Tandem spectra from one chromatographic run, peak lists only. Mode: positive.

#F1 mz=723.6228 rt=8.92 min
59.063 20
369.359 1
370.349 2
580.342 1
663.419 1
663.462 4
663.534 3
706.503 36
706.582 3
723.616 100

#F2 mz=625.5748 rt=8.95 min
59.063 16
195.035 39
237.086 97
431.114 33
431.272 12
432.103 8
565.121 13
607.566 100
607.622 37
625.570 71

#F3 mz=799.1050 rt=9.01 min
217.018 62
393.040 4
411.047 100
587.054 8
605.072 33
799.100 14

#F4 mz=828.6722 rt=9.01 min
116.967 3
184.072 8
195.037 33
517.433 3
597.488 10
625.512 6
625.538 2
645.479 7
811.621 3
828.681 100

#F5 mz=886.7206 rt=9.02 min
195.035 37
237.083 73
253.085 16
575.502 15
589.484 100
599.498 33
706.717 18
724.729 32
851.716 58
869.736 18

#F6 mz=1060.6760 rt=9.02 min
217.020 19
217.040 4
411.033 4
411.049 24
672.633 62
863.864 3
866.659 100
866.735 6
1000.437 7
1060.676 9

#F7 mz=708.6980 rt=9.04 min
59.063 14
409.333 7
411.347 7
435.347 14
437.365 7
549.487 39
575.504 7
603.532 5
632.637 6
708.696 100

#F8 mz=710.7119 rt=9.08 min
59.063 15
550.490 1
551.494 3
623.644 1
634.650 2
647.642 1
652.658 4
686.659 2
708.470 1
710.714 100

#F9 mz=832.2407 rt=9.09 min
221.084 4
266.998 2
281.054 7
341.021 2
355.069 23
415.036 3
429.090 6
503.102 4
577.126 3
832.241 100

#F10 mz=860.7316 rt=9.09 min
195.035 8
561.453 11
563.461 20
573.480 11
575.507 9
587.469 8
589.481 12
601.521 5
843.703 11
860.729 100

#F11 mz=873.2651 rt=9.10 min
59.062 6
184.073 3
195.035 8
195.056 2
575.501 3
593.210 1
599.524 1
865.702 1
870.806 1
873.268 100

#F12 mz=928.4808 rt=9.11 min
59.062 4
655.491 1
734.567 1
843.422 5
869.640 1
870.418 2
870.448 3
893.613 2
901.473 16
928.482 100

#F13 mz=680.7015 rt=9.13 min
59.063 7
367.337 7
369.354 65
495.262 20
551.328 19
607.391 28
645.559 16
662.677 5
663.452 100
680.704 58

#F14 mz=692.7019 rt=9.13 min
59.064 13
284.297 1
369.355 4
577.509 4
616.634 2
634.654 5
657.585 3
674.685 3
675.633 4
692.703 100

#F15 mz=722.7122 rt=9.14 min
59.063 13
369.349 5
425.363 2
623.654 4
635.656 1
646.637 3
664.645 2
704.696 2
705.496 1
722.711 100

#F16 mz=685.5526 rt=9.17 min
369.350 40
411.345 42
412.351 48
439.378 37
440.381 83
467.408 47
468.411 100
495.437 19
496.441 44
524.473 46

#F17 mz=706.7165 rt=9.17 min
59.063 13
303.231 11
367.338 14
369.352 95
385.347 11
629.539 14
647.538 16
671.595 29
689.622 10
706.711 100

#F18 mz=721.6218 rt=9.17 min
59.064 12
268.299 14
451.216 8
451.229 7
580.543 9
604.631 9
604.653 6
622.650 98
634.630 14
721.617 100

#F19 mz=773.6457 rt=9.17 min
184.071 7
236.238 2
474.473 2
475.494 3
572.493 4
688.668 4
755.663 3
755.694 8
755.730 4
773.639 100

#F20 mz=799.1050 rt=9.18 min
217.019 54
393.037 2
411.046 100
587.060 7
605.071 31
780.735 3
799.100 17

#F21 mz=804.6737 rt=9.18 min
184.074 4
495.442 6
573.490 10
575.498 26
577.521 5
603.534 5
621.482 6
745.482 8
787.646 4
804.671 100

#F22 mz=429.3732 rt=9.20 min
163.110 7
165.091 23
177.091 3
191.107 2
195.035 7
205.124 4
371.054 16
383.324 3
401.337 4
429.370 100

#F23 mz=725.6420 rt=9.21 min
59.062 20
195.036 1
438.357 1
551.478 1
609.430 1
666.471 2
666.505 3
689.640 1
708.532 1
725.636 100

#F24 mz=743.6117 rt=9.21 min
59.062 100
184.074 21
185.071 12
195.037 25
685.401 23
726.557 36

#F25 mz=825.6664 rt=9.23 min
59.062 5
184.077 5
552.469 5
680.632 6
682.620 3
763.548 3
765.638 10
766.580 5
808.675 3
825.674 100

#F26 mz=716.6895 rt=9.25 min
59.063 29
412.351 1
437.372 1
609.264 1
699.590 1
716.691 100

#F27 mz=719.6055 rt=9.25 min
59.062 14
59.088 3
62.064 3
360.346 3
563.439 1
604.553 2
640.632 20
641.643 17
684.589 6
719.609 100

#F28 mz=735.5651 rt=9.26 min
184.074 10
461.378 7
462.368 7
551.495 9
552.518 6
576.490 8
576.528 6
636.658 10
642.639 11
735.563 100

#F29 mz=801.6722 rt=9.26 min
59.063 2
184.074 18
217.017 2
680.619 2
681.621 2
697.602 3
741.631 11
741.672 3
783.688 2
801.677 100

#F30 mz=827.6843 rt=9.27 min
59.063 5
184.074 8
681.635 2
750.628 2
767.565 3
769.586 6
769.650 2
792.720 5
810.646 4
827.691 100

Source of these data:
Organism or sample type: Homo sapiens
Study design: Fasted plasma from bipolar disorder patients and healthy controls was profiled by lipidomics after a 7-day diet journaling period. The aim is to find differences in lipid concentrations between bipolar and control subjects while correcting for diet, age, gender and medication.
Method: positive mode QTOF
Material: fasted plasma
Clinical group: bipolar disorder (type I)
Project: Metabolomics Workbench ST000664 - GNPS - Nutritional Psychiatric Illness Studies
